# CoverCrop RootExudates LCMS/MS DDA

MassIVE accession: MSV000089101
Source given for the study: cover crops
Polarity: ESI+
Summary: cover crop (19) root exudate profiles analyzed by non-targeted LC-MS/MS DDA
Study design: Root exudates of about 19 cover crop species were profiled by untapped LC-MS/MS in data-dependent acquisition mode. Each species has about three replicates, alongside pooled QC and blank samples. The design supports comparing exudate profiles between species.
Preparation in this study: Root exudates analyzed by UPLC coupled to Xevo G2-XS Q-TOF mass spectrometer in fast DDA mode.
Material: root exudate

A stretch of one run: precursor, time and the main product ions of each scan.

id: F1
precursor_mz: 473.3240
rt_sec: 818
mz: [464.204,454.043,433.398,411.267,389.212,359.808,261.256,246.111,171.035,135.082,95.087,87.043]
intensity: [20,27,34,18,20,100,20,28,19,25,20,19]

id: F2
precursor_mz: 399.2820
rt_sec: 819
mz: [358.071,320.219,309.320,241.101,235.229,199.070,192.097,189.029,179.074,171.087,133.063,98.987,97.065]
intensity: [43,48,43,43,43,43,60,60,50,43,100,74,57]

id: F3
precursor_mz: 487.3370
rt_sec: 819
mz: [470.387,459.288,442.193,394.656,375.204,331.182,319.151]
intensity: [53,100,55,53,68,55,63]

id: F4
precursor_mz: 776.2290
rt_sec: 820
mz: [519.157,504.112,503.105,445.120,445.107,430.090,429.107,429.087,372.103,371.130,371.102,356.076,355.089,355.070,341.020,297.088,281.053,223.064]
intensity: [6,8,9,33,12,10,12,39,26,5,100,16,14,64,20,27,47,19]

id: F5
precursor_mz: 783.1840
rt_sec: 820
mz: [783.184,678.770,677.455,564.402,562.368,561.420,520.455,498.877,423.802,378.097,339.306,224.068]
intensity: [100,1,2,2,2,2,1,2,2,1,1,1]

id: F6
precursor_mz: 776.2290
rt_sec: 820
mz: [503.106,446.126,445.121,430.093,429.089,415.045,372.110,372.097,371.103,356.072,355.070,342.011,341.025,341.012,297.084,282.056,281.052,223.065]
intensity: [10,11,34,12,39,3,17,12,100,18,84,3,10,7,14,3,38,18]

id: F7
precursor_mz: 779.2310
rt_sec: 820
mz: [504.114,448.111,433.090,431.096,429.101,375.100,374.093,373.115,373.098,372.105,371.097,357.071,355.065,341.028,283.049,282.051,281.051,223.060]
intensity: [22,33,28,37,29,20,42,22,77,47,23,100,19,31,45,19,41,19]

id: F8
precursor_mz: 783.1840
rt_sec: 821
mz: [783.187,750.878,701.992,641.590,582.894,554.085,490.119,450.122,434.087,213.154,209.033]
intensity: [100,1,1,2,1,1,1,1,1,1,1]

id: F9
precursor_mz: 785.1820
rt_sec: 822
mz: [785.187,769.328,694.422,583.888]
intensity: [100,1,2,1]

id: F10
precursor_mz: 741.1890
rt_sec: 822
mz: [599.198,504.122,504.093,503.105,503.086,476.010,430.106,429.093,415.038,355.070,343.020,342.340,342.011,341.014,282.065,281.051,222.089,221.087]
intensity: [4,10,10,11,6,7,11,36,15,26,10,5,10,19,6,100,8,36]

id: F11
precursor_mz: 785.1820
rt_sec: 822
mz: [785.185,751.641,744.952,740.324,730.420,663.460,575.261,510.329,415.905,375.136,306.270,289.160,124.081]
intensity: [100,2,2,2,3,3,2,5,2,3,3,3,2]

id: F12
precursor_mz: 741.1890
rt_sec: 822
mz: [681.398,644.420,469.335,430.093,429.104,415.029,415.007,356.206,356.067,355.072,342.013,341.033,341.020,282.050,281.053,221.091,207.039,123.047]
intensity: [6,5,5,5,19,9,5,6,13,10,8,5,9,12,100,14,5,11]
